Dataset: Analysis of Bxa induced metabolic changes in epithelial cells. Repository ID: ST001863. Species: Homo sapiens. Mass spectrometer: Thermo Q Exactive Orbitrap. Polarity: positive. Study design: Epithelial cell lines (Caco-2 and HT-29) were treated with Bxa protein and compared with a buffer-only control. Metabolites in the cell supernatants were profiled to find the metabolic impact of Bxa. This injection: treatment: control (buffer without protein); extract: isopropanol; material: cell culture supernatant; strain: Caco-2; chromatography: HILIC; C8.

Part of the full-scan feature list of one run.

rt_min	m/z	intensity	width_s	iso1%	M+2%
8.49	176.103	3.2e5	4	6	-
8.49	159.076	2.1e5	3	6	-
8.53	170.081	5.7e5	3	8	-
8.55	104.107	7.3e5	2	-	-
8.55	288.290	3.4e5	40	-	-
8.56	198.185	3.6e5	11	-	-
8.56	196.170	2.5e5	9	-	-
8.59	276.119	2.8e5	5	11	-
8.60	198.185	3.4e5	31	-	-
8.62	139.988	2.3e5	13	-	-
8.63	214.090	1.4e6	52	-	-
8.63	184.986	3.6e5	13	-	-
8.65	196.170	2.3e5	2	-	-
8.67	146.117	1.1e6	2	-	-
8.67	204.123	6.6e6	3	10	1
8.69	146.117	1.4e6	3	8	-
8.69	129.066	4.3e5	2	-	-
8.70	196.170	2.3e5	7	-	-
8.71	170.081	4.9e5	20	-	-
8.72	110.009	1.3e6	2	-	-
8.72	153.033	3.4e5	2	-	-
8.72	156.102	2.3e5	4	10	-
8.73	130.086	2.3e5	3	5	-
8.75	151.035	2.7e6	6	13	15
8.75	110.009	2.0e6	6	13	15
8.75	242.000	1.2e6	6	23	29
8.75	223.989	9.7e5	5	22	27
8.75	129.020	3.2e5	8	7	-
8.76	265.016	8.4e5	6	25	28
8.76	337.970	3.4e5	4	-	-
8.76	123.040	2.1e5	8	-	-
8.77	128.019	2.5e6	3	3	15
8.81	196.170	2.1e5	1	-	-
8.81	128.019	2.0e6	6	-	-
8.85	196.170	2.5e5	3	-	-
8.87	125.986	3.6e5	1	-	-
8.89	163.116	2.9e5	2	-	-
8.90	125.986	1.1e6	1	-	-
8.90	118.086	7.4e5	6	-	-
8.90	141.066	3.2e5	4	5	-
8.91	162.112	4.1e6	4	0	1
8.91	196.170	2.2e5	2	-	-
8.92	239.967	3.9e5	9	10	13
8.93	84.960	5.4e5	3	-	-
8.94	125.986	2.3e6	3	-	-
8.94	118.086	1.7e6	4	-	-
8.94	255.944	3.8e5	2	-	-
8.95	196.170	2.3e5	2	-	-
8.96	84.960	6.7e5	3	-	-
8.98	125.986	2.5e6	5	3	1
8.98	143.997	5.4e5	10	-	-
8.98	255.944	4.7e5	8	6	1
8.98	167.013	4.6e5	8	5	1
8.98	214.918	2.8e5	4	-	-
8.98	232.928	2.1e5	9	-	-
8.99	196.170	2.2e5	2	-	-
8.99	84.960	6.6e5	3	1	-
9.00	118.086	2.5e6	4	-	-
9.01	84.960	5.9e5	2	1	-
9.02	196.170	2.1e5	2	-	-
9.03	118.086	6.4e6	2	-	-
9.03	214.918	2.4e5	9	-	-
9.05	118.086	1.1e7	1	-	-
9.05	125.986	2.2e6	1	-	-
9.05	196.170	2.1e5	5	-	-
9.06	125.986	2.2e6	4	-	-
9.06	84.960	4.9e5	4	-	-
9.07	118.086	2.2e7	2	6	-
9.09	257.147	8.9e5	3	9	-
9.09	118.086	2.1e7	1	6	-
9.09	140.068	4.5e5	4	4	-
9.09	235.165	2.1e5	3	9	-
9.10	118.086	2.2e7	3	6	-
9.13	125.986	1.6e6	2	-	-
9.14	125.986	1.7e6	4	-	-
9.14	84.960	4.1e5	6	-	-
9.14	167.013	3.0e5	12	-	-
9.15	229.118	3.3e5	4	12	-
9.17	118.086	2.9e6	5	-	-
9.17	196.170	2.4e5	4	-	-
9.18	143.997	3.5e5	10	-	-
9.18	84.960	4.0e5	3	1	-
9.20	198.185	3.4e5	12	-	-
9.21	170.081	3.1e5	9	9	-
9.23	125.986	1.4e6	3	-	-
9.24	196.170	2.4e5	4	-	-
9.25	241.031	1.0e6	6	6	9
9.26	125.986	1.2e6	2	-	-
9.26	196.170	2.3e5	16	-	-
9.28	263.146	1.4e6	3	8	1
9.28	175.119	1.2e7	1	-	-
9.28	292.198	8.4e5	8	10	-
9.29	125.986	8.5e5	9	-	-
9.33	259.072	5.2e5	6	-	-
9.33	175.119	2.4e7	3	7	-
9.33	318.214	2.7e5	4	13	-
9.34	349.231	1.8e6	5	13	1
9.34	197.101	4.0e5	5	5	-
9.34	371.213	4.4e5	5	13	-
9.35	144.102	6.9e5	4	7	-
